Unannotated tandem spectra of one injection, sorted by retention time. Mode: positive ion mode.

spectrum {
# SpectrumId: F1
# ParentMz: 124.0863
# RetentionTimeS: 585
MZ,Int.
95.0612,4
124.0863,100
}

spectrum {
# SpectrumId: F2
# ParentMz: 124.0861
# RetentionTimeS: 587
MZ,Int.
123.0776,4
124.0362,14
124.0860,100
}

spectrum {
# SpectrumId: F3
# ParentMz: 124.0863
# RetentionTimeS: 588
MZ,Int.
83.0603,6
124.0866,100
}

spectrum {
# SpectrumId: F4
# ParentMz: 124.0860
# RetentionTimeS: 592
MZ,Int.
97.0734,6
124.0867,100
}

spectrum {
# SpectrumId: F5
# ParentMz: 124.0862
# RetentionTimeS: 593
MZ,Int.
123.0898,13
123.9700,2
124.0364,16
124.0563,4
124.0862,100
}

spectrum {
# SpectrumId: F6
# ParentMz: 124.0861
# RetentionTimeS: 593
MZ,Int.
83.0591,3
124.0864,100
}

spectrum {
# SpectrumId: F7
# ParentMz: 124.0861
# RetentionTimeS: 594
MZ,Int.
123.0911,26
124.0377,13
124.0857,100
}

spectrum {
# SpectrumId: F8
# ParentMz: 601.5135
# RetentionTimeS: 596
MZ,Int.
108.0871,3
111.0775,3
123.0416,4
137.0586,3
179.0950,4
181.0857,3
206.8607,2
212.2367,3
215.0457,4
267.1161,3
278.2630,3
298.0822,3
298.2817,3
311.1110,4
351.2068,4
409.1842,3
458.4005,3
494.2183,4
499.2585,3
560.1984,3
599.3344,3
601.5173,100
}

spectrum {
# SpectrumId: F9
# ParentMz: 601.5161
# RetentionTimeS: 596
MZ,Int.
85.0919,2
127.0014,2
137.0479,3
157.0397,2
208.0726,2
213.1153,2
248.2438,1
253.1951,2
284.1348,4
319.2563,3
339.1422,2
353.1836,3
362.2488,3
401.7539,2
441.2063,3
513.4892,3
599.5502,3
601.5137,100
}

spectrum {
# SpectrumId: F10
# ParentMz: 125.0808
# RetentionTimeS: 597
MZ,Int.
83.0595,19
125.0824,100
}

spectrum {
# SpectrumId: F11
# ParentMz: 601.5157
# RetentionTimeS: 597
MZ,Int.
113.0600,2
123.0404,4
123.1181,2
136.0398,2
137.0615,2
137.0923,2
139.0343,2
139.0737,2
167.1013,2
187.1134,3
225.2207,2
235.0511,2
247.2473,2
248.9808,2
271.1228,2
285.1265,1
292.1115,2
295.0815,2
305.2516,4
319.2523,2
538.4083,1
601.5151,100
}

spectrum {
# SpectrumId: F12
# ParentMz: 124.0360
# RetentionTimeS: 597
MZ,Int.
82.0658,50
124.0385,100
}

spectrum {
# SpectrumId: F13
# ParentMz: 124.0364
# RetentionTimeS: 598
MZ,Int.
84.0452,33
107.0625,25
122.0609,21
124.0355,100
}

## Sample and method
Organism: Homo sapiens
MS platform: maXis
Method: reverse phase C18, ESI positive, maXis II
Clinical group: healthy
Extract: methanol-water (1:1)
Material: feces
Project: twin study
